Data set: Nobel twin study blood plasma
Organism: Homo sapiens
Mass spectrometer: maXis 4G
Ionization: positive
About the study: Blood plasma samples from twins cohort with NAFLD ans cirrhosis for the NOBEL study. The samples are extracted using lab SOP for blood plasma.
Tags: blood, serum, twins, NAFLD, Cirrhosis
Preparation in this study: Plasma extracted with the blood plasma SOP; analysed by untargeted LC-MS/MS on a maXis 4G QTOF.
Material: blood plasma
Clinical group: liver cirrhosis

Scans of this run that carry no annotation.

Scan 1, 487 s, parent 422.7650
mz, RelativeIntensity
163.0151, 0.31
179.0054, 0.22
184.0701, 0.17
193.9938, 0.23
257.8713, 0.18
295.1394, 0.23
362.9387, 0.17
367.1940, 1.00
386.2145, 0.17
400.8155, 0.23

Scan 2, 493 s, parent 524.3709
mz, RelativeIntensity
184.0739, 1.00
222.9976, 0.28
267.8719, 0.26
307.1154, 0.25
324.9589, 0.21
336.8929, 0.22
365.4111, 0.21
376.2950, 0.25
431.9517, 0.27
495.8245, 0.21

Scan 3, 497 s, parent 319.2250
mz, RelativeIntensity
80.9492, 0.11
123.0715, 0.11
151.0394, 0.10
178.9408, 0.15
205.8467, 0.09
234.8970, 0.11
281.9002, 0.09
284.8739, 0.09
298.8849, 0.13
319.2229, 1.00

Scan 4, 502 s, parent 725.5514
mz, RelativeIntensity
86.0968, 0.10
124.9991, 0.07
184.0737, 1.00
185.0768, 0.09
267.1290, 0.05
390.2698, 0.05
394.7469, 0.05
542.4928, 0.12
666.4714, 0.05
725.5471, 0.16

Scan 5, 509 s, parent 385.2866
mz, RelativeIntensity
155.0428, 0.18
180.9561, 0.14
223.0615, 0.13
226.2133, 0.13
270.1305, 0.15
282.1964, 0.13
331.1967, 0.16
375.2461, 0.15
383.2620, 0.25
385.2919, 1.00

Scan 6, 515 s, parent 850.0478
mz, RelativeIntensity
184.0764, 0.11
227.9272, 0.15
245.9442, 0.17
248.9145, 0.14
319.9291, 0.15
548.8740, 0.14
675.9890, 0.13
807.9971, 1.00
808.9935, 0.11
850.0424, 0.36

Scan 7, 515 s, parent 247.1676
mz, RelativeIntensity
124.0852, 1.00
176.1246, 0.16
187.0930, 0.21
189.1213, 0.14
191.1185, 0.16
203.1402, 0.45
215.1465, 0.13
220.1449, 0.23
221.1552, 0.59
229.0935, 0.15

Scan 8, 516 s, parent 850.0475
mz, RelativeIntensity
139.8866, 0.09
162.9613, 0.14
184.0755, 0.15
383.9236, 0.11
583.9711, 0.09
807.8891, 0.11
807.9978, 1.00
809.0042, 0.33
810.0355, 0.11
850.0480, 0.39

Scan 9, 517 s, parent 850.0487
mz, RelativeIntensity
155.9798, 0.08
184.0726, 0.12
228.9056, 0.08
245.9382, 0.19
253.2512, 0.09
254.9668, 0.11
339.9365, 0.08
808.0003, 1.00
809.0258, 0.09
850.0440, 0.15

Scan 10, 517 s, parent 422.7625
mz, RelativeIntensity
104.1100, 0.19
191.0401, 0.17
262.2686, 0.16
281.1006, 0.22
338.9909, 0.17
363.2162, 0.17
365.1716, 0.22
367.1956, 1.00
419.2588, 0.19
422.7563, 0.21

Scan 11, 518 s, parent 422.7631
mz, RelativeIntensity
161.0600, 0.18
184.0583, 0.14
192.9334, 0.16
251.0943, 0.13
322.9071, 0.16
346.2186, 0.15
367.1996, 1.00
381.7669, 0.17
420.7996, 0.17
422.7592, 0.28

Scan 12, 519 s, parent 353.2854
mz, RelativeIntensity
97.0973, 0.12
184.0718, 1.00
204.0300, 0.17
230.1388, 0.13
256.2654, 0.22
264.2679, 0.60
303.2714, 0.11
312.9535, 0.12
323.0604, 0.14
331.3041, 0.26

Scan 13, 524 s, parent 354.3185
mz, RelativeIntensity
123.1190, 0.11
124.9990, 0.21
184.0727, 1.00
232.1462, 0.11
264.2729, 0.16
272.8442, 0.11
331.3023, 0.15
332.3486, 0.12
343.3012, 0.18
343.8879, 0.13

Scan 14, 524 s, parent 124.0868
mz, RelativeIntensity
115.9614, 0.02
124.0871, 1.00

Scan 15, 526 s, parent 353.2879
mz, RelativeIntensity
86.0954, 0.10
125.0008, 0.19
144.0629, 0.13
181.0847, 0.12
184.0734, 1.00
191.1291, 0.11
208.1967, 0.11
230.1361, 0.46
264.2704, 0.35
331.2978, 0.17

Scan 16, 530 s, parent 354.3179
mz, RelativeIntensity
122.0698, 0.13
168.8676, 0.15
184.0751, 0.79
199.0083, 0.15
262.2395, 0.14
264.2712, 1.00
265.2704, 0.22
301.2558, 0.18
331.3008, 0.14
343.2880, 0.28

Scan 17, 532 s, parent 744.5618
mz, RelativeIntensity
184.0232, 0.10
184.0726, 1.00
286.8602, 0.06
361.2668, 0.07
364.2733, 0.08
385.7202, 0.07
422.7641, 0.09
579.8557, 0.08
644.0294, 0.07
744.5696, 0.39

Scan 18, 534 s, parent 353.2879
mz, RelativeIntensity
133.9900, 0.15
170.9782, 0.16
182.0523, 0.20
184.0328, 0.14
184.0708, 1.00
185.0816, 0.16
230.1415, 0.33
264.2693, 0.21
313.2893, 0.16
331.3005, 0.23

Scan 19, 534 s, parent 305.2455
mz, RelativeIntensity
101.0863, 0.20
119.0615, 0.13
176.0149, 0.15
179.0012, 0.15
226.8889, 0.17
227.8521, 0.13
239.1215, 0.14
245.0325, 0.13
303.2246, 0.17
305.2419, 1.00

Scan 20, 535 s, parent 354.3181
mz, RelativeIntensity
95.0138, 0.09
97.1005, 0.18
184.0723, 1.00
229.9389, 0.10
230.1430, 0.20
234.8765, 0.10
264.2716, 0.39
268.9556, 0.10
344.2981, 0.14
349.3167, 0.10

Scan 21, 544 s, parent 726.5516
mz, RelativeIntensity
86.0949, 0.04
124.9981, 0.04
184.0735, 1.00
185.0742, 0.06
542.4899, 0.08
543.4948, 0.03
544.5031, 0.04
666.4783, 0.04
667.4766, 0.03
726.5535, 0.05

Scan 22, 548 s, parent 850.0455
mz, RelativeIntensity
146.9822, 0.20
184.0741, 0.32
248.9180, 0.10
384.7784, 0.10
440.0033, 0.10
543.9616, 0.10
592.5524, 0.10
807.9986, 1.00
809.0075, 0.11
850.0457, 0.25

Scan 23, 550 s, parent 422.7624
mz, RelativeIntensity
133.0865, 0.29
184.0736, 0.54
293.1471, 0.28
367.1964, 1.00
369.7676, 0.20
381.2620, 0.25
420.2080, 0.22
420.2812, 0.25
421.2060, 0.25
422.7635, 0.34

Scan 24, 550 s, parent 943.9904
mz, RelativeIntensity
122.9131, 0.10
162.9442, 0.11
284.8799, 0.10
315.9729, 0.15
398.7788, 0.09
444.2720, 0.11
466.2630, 0.13
646.4768, 0.13
828.5742, 0.19
943.9985, 1.00

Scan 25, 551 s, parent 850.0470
mz, RelativeIntensity
175.9859, 0.07
184.0707, 0.29
238.9498, 0.08
543.9609, 0.09
563.9684, 0.08
655.9764, 0.13
808.0030, 1.00
809.0158, 0.19
824.9927, 0.06
850.0525, 0.28

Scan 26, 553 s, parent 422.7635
mz, RelativeIntensity
136.9925, 0.16
248.1080, 0.24
264.7719, 0.19
332.2220, 0.17
339.1607, 0.34
367.1973, 1.00
369.2129, 0.16
371.2611, 0.20
371.2906, 0.17
390.2691, 0.17

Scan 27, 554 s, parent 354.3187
mz, RelativeIntensity
86.0983, 0.28
184.0750, 1.00
204.9399, 0.11
256.8637, 0.16
262.2562, 0.12
264.2726, 0.52
276.8487, 0.12
313.2951, 0.14
331.3083, 0.18
354.3206, 0.42

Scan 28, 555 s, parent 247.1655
mz, RelativeIntensity
124.0875, 1.00
148.0855, 0.25
174.9517, 0.09
176.1232, 0.11
185.1322, 0.10
185.9195, 0.10
212.1473, 0.11
221.1482, 0.33
227.2637, 0.18
247.1651, 0.29

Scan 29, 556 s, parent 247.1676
mz, RelativeIntensity
124.0871, 1.00
148.0872, 0.28
163.0842, 0.16
194.1358, 0.22
203.1383, 0.24
213.1452, 0.19
218.2008, 0.13
224.1532, 0.11
229.8695, 0.12
247.1703, 0.30

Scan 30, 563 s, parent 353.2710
mz, RelativeIntensity
95.0841, 0.16
166.0665, 0.13
184.0719, 1.00
185.0820, 0.17
230.1562, 0.13
264.2726, 0.70
264.3042, 0.12
294.9188, 0.13
331.2997, 0.23
353.2693, 0.97

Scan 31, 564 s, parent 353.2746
mz, RelativeIntensity
137.9538, 0.15
148.0824, 0.14
184.0735, 1.00
234.1853, 0.16
264.2716, 0.42
313.2905, 0.18
314.2891, 0.13
314.9837, 0.15
343.2883, 0.13
353.2707, 0.25

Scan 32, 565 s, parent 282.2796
mz, RelativeIntensity
83.0861, 0.11
91.0261, 0.11
109.1000, 0.16
123.0394, 0.13
138.1380, 0.18
143.1006, 0.12
177.9604, 0.11
239.0170, 0.14
247.2379, 0.14
282.2823, 1.00

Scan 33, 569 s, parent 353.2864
mz, RelativeIntensity
112.1170, 0.08
117.0721, 0.11
181.1815, 0.09
184.0740, 1.00
236.2456, 0.09
250.8720, 0.08
264.2679, 0.24
266.2755, 0.13
331.3096, 0.25
353.2860, 0.10

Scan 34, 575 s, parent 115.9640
mz, RelativeIntensity
76.9328, 0.07
115.9654, 1.00

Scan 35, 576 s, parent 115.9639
mz, RelativeIntensity
92.9451, 0.20
115.9633, 1.00

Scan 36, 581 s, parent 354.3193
mz, RelativeIntensity
86.0953, 0.15
111.0621, 0.15
124.9983, 0.24
131.0886, 0.18
184.0714, 1.00
262.2523, 0.15
264.2699, 0.34
313.2928, 0.23
331.3057, 0.35
343.7820, 0.16

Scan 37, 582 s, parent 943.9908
mz, RelativeIntensity
162.9453, 0.59
184.0734, 1.00
329.1654, 0.47
401.9813, 0.59
500.3296, 0.54
647.5084, 0.48
778.5292, 0.47
805.5547, 0.52
828.5737, 0.52
829.5471, 0.47

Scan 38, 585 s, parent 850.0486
mz, RelativeIntensity
184.0739, 0.52
212.9136, 0.27
228.9072, 0.16
299.9244, 0.16
431.9463, 0.15
675.9778, 0.21
807.9301, 0.13
808.0007, 1.00
809.0289, 0.19
850.0513, 0.22

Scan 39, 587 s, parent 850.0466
mz, RelativeIntensity
146.9786, 0.22
184.0744, 0.57
209.9526, 0.09
245.9342, 0.21
449.9591, 0.10
747.2629, 0.09
805.5482, 0.13
808.0129, 1.00
809.0234, 0.25
850.0504, 0.17

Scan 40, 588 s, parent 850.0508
mz, RelativeIntensity
124.9982, 0.10
184.0723, 0.57
227.9316, 0.17
295.0743, 0.09
324.9231, 0.11
502.3423, 0.13
675.9804, 0.26
807.9996, 1.00
809.0077, 0.20
850.0460, 0.23

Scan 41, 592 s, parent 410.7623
mz, RelativeIntensity
86.0967, 0.46
176.9839, 0.20
184.0707, 0.20
193.0952, 0.19
249.0073, 0.23
337.2108, 0.50
343.1961, 1.00
344.1927, 0.29
347.1832, 0.25
410.7609, 0.25

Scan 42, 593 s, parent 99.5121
mz, RelativeIntensity
78.9984, 0.13
79.9958, 0.15
83.9982, 0.16
84.9938, 0.05
88.0055, 0.39
89.0014, 0.26
97.0115, 1.00
98.0016, 0.29

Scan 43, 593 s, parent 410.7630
mz, RelativeIntensity
125.0010, 0.15
184.0729, 0.42
252.1476, 0.17
298.8898, 0.15
331.2161, 0.16
337.1958, 0.15
343.1967, 1.00
344.1971, 0.50
345.1961, 0.16
361.1996, 0.28

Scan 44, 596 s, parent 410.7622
mz, RelativeIntensity
86.0981, 0.23
163.0153, 0.31
264.2635, 0.16
319.1957, 0.15
331.3040, 0.18
343.1940, 1.00
344.1915, 0.16
361.2067, 0.43
362.2034, 0.16
410.7612, 0.55

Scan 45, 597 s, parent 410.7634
mz, RelativeIntensity
86.0942, 0.23
124.9986, 0.13
163.0164, 0.14
184.0757, 0.31
337.2060, 0.14
343.1931, 1.00
344.2023, 0.21
361.2034, 0.55
409.1478, 0.17
410.7625, 0.33

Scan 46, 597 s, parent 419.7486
mz, RelativeIntensity
86.0941, 0.36
125.0006, 0.24
163.0167, 0.39
167.0092, 0.29
184.0714, 1.00
185.0139, 0.25
187.0057, 0.25
201.0067, 0.31
229.0286, 0.25
361.1659, 0.31

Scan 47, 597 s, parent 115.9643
mz, RelativeIntensity
92.9491, 0.12
115.9643, 1.00

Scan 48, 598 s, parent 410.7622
mz, RelativeIntensity
85.0669, 0.14
86.0962, 0.15
124.9997, 0.16
181.0282, 0.14
184.0742, 0.14
331.2157, 0.20
343.1968, 1.00
344.1987, 0.18
361.2035, 0.21
410.7595, 0.38

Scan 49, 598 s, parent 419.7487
mz, RelativeIntensity
124.9992, 0.30
142.9784, 0.33
163.0149, 0.38
184.0729, 1.00
189.0090, 0.27
201.0089, 0.27
223.0397, 0.43
358.1699, 0.34
367.1895, 0.45
404.7697, 0.27

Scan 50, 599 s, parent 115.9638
mz, RelativeIntensity
92.9460, 0.22
115.9632, 1.00

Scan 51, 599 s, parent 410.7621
mz, RelativeIntensity
86.0961, 0.52
97.9714, 0.11
163.0169, 0.19
184.0743, 0.29
340.2272, 0.11
343.1939, 1.00
344.1209, 0.12
344.1860, 0.14
349.3351, 0.14
361.2101, 0.39

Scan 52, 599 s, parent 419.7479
mz, RelativeIntensity
86.0956, 0.58
163.0170, 0.26
184.0725, 1.00
198.9963, 0.24
215.0257, 0.22
229.0521, 0.23
257.9980, 0.26
267.0538, 0.29
361.1695, 0.38
362.1737, 0.54

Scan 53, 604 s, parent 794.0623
mz, RelativeIntensity
125.0001, 0.04
133.0979, 0.02
146.9818, 0.08
184.0737, 1.00
185.0777, 0.07
186.0771, 0.02
621.4785, 0.04
782.5739, 0.10
783.5748, 0.07
790.5889, 0.04

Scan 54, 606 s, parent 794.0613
mz, RelativeIntensity
124.9999, 0.08
146.9814, 0.04
184.0738, 1.00
185.0740, 0.06
621.4906, 0.09
622.4960, 0.04
745.4696, 0.03
782.5784, 0.12
783.5787, 0.07
790.6226, 0.06

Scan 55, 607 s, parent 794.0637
mz, RelativeIntensity
86.0955, 0.04
124.9985, 0.08
146.9806, 0.08
184.0733, 1.00
185.0771, 0.07
186.0776, 0.03
621.4890, 0.07
782.5704, 0.16
783.5790, 0.06
792.5505, 0.04

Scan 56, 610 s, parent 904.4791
mz, RelativeIntensity
184.0715, 0.28
246.9029, 0.16
248.9357, 0.07
303.9879, 0.14
305.9836, 0.86
478.3322, 0.15
642.7581, 0.08
804.5502, 0.26
805.5598, 0.11
904.4802, 1.00

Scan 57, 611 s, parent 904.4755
mz, RelativeIntensity
146.9801, 0.22
184.0691, 0.30
281.9780, 0.11
290.9916, 0.14
305.9804, 1.00
599.4922, 0.12
620.4921, 0.16
745.4824, 0.12
804.5582, 0.16
904.4746, 0.74

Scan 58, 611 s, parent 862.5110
mz, RelativeIntensity
124.9993, 0.33
146.9793, 0.31
184.0713, 1.00
313.2910, 0.22
478.3326, 0.38
621.4865, 0.89
745.4649, 0.40
804.5475, 0.36
859.6143, 0.22
862.5117, 0.78

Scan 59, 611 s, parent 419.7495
mz, RelativeIntensity
86.0968, 0.48
124.9997, 0.34
140.9848, 0.24
163.0158, 0.22
169.0099, 0.16
184.0719, 1.00
199.0044, 0.16
225.0439, 0.16
263.0598, 0.23
361.1682, 0.18

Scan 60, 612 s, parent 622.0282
mz, RelativeIntensity
206.9608, 0.06
210.9179, 0.08
223.9363, 0.06
227.9217, 0.06
243.9379, 0.08
289.9436, 0.06
331.9492, 0.05
393.9702, 0.07
540.0042, 0.20
622.0298, 1.00
